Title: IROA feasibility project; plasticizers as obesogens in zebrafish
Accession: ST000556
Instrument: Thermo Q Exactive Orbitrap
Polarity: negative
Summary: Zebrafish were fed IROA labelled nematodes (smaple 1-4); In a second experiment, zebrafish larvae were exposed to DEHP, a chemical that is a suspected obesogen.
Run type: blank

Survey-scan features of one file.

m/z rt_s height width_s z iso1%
140.994 44 2.1e4 2 - -
184.006 44 1.9e4 1 - -
263.034 44 1.8e4 1 - -
107.012 44 1.8e4 3 - -
220.027 44 1.7e4 1 - -
261.041 44 1.6e4 1 - -
258.916 44 1.4e4 4 - -
215.000 44 1.4e4 4 - -
176.005 45 7.8e4 2 - -
218.993 45 6.3e4 3 - -
290.015 45 5.2e4 2 - -
172.005 45 5.2e4 4 - -
262.038 45 3.4e4 1 - -
189.005 45 3.3e4 2 - -
121.012 45 3.2e4 2 - -
179.014 45 2.7e4 1 - -
131.013 45 2.4e4 2 - -
212.022 45 2.2e4 2 - -
218.976 45 1.8e4 2 - -
279.012 45 1.8e4 1 - -
306.046 45 1.7e4 1 - -
185.972 45 1.6e4 2 - -
120.016 45 1.5e4 1 - -
133.994 45 1.4e4 1 - -
178.018 45 1.4e4 2 - -
216.012 45 1.2e4 5 - -
200.001 45 1.1e4 3 - -
200.009 45 8.4e3 2 - -
213.018 45 6.4e4 2 - -
215.996 45 5.4e4 4 - -
100.985 45 2.7e4 1 - -
219.028 45 2.6e4 2 - -
257.025 45 2.3e4 2 - -
173.966 45 2.0e4 2 - -
103.024 45 2.0e4 2 - -
153.015 45 1.7e4 1 - -
172.990 45 1.7e4 3 - -
176.022 45 1.6e4 1 - -
118.966 45 1.5e4 2 - -
194.989 45 1.4e4 2 - -
187.988 45 1.4e4 2 - -
134.990 45 3.2e4 4 - -
191.946 45 2.5e4 2 - -
278.015 45 2.3e4 2 - -
226.928 45 1.7e4 4 - -
178.001 45 1.6e4 1 - -
158.991 45 1.6e4 2 - -
217.000 45 1.5e4 2 - -
78.958 45 2.4e4 3 - -
147.008 45 2.1e4 2 - -
191.997 45 1.5e4 3 - -
89.077 46 4.8e4 3 - -
192.994 46 2.1e4 3 - -
129.976 46 2.7e4 2 - -
277.984 46 2.3e4 3 - -
178.997 46 2.1e4 3 - -
197.808 46 2.1e4 1 - -
318.830 46 1.2e4 2 - -
231.978 46 5.2e4 5 - -
170.974 46 2.5e4 5 - -
308.930 46 1.5e4 2 - -
146.966 46 1.6e4 3 - -
195.811 46 1.3e4 3 - -
302.899 47 1.9e4 3 - -
260.969 47 1.6e4 3 - -
227.900 47 1.4e4 2 - -
119.947 47 1.2e4 3 - -
112.004 48 2.7e4 6 - -
328.907 48 2.1e4 8 - -
229.915 48 1.7e4 1 - -
100.988 49 4.7e4 4 - -
440.886 49 2.0e4 1 - -
171.910 49 8.4e3 6 - -
129.030 49 1.3e4 4 - -
84.008 50 5.3e4 11 - -
90.980 50 1.1e4 9 - -
89.076 50 6.8e4 2 - -
88.902 50 6.7e4 2 - -
116.025 50 1.2e4 6 - -
92.007 50 6.4e4 66 - -
160.842 50 2.0e4 3 - -
231.932 50 1.9e4 4 - -
199.936 50 1.3e4 2 - -
144.975 51 2.2e4 3 - -
155.991 51 1.6e4 3 - -
316.948 51 1.5e4 3 - -
346.888 51 1.2e4 3 - -
242.907 51 1.4e4 2 - -
277.984 51 1.2e4 2 - -
149.009 51 2.6e4 3 - -
120.002 51 1.5e4 2 - -
141.030 51 1.4e4 4 - -
144.945 52 1.7e4 3 - -
156.963 52 2.3e4 20 - -
238.878 52 2.3e4 1 - -
103.999 52 2.0e4 1 - -
227.900 52 1.5e4 1 - -
170.921 53 1.2e4 2 - -
298.916 53 2.0e4 3 - -
88.901 53 6.7e4 1 - -
